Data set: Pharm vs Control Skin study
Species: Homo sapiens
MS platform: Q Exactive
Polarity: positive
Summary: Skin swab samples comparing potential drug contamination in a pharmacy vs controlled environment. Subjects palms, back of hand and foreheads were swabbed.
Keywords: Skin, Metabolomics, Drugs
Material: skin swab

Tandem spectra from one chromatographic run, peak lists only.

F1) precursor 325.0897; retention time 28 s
large, 20-100% | 193.081, 325.090
small, 0-20% | 84.081, 130.086, 145.049, 192.076, 203.033, 248.775, 254.011

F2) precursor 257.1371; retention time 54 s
large, 20-100% | 257.136
small, 0-20% | 77.892, 89.060, 95.049, 99.044, 101.982, 111.044, 111.080, 123.080, 134.089, 193.087, 227.123, 239.091, 239.127

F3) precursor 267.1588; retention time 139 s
large, 20-100% | 99.044, 167.107, 209.117, 249.148, 267.157
small, 0-20% | 109.065, 121.101, 123.081, 125.060, 149.096, 173.096, 189.127, 191.106, 231.139

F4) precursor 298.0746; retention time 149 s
large, 20-100% | 88.022, 134.027, 165.055
small, 0-20% | 298.074

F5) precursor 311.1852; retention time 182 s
large, 20-100% | 93.070, 95.086, 99.044, 107.085, 121.102, 125.060, 125.096, 163.112, 209.117, 293.175, 311.183
small, 0-20% | 123.081, 153.092, 181.122

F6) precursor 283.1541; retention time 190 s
large, 20-100% | 99.044, 101.060, 137.096, 205.122, 223.133, 247.133, 265.144, 283.152
small, 0-20% | 95.049, 109.065, 119.085, 165.091, 187.112, 229.122

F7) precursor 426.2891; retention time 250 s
large, 20-100% | 240.232, 241.236
small, 0-20% | 57.070, 71.050, 91.894, 97.101, 109.101, 183.103, 193.929, 242.239, 243.242, 310.364, 386.808, 426.292
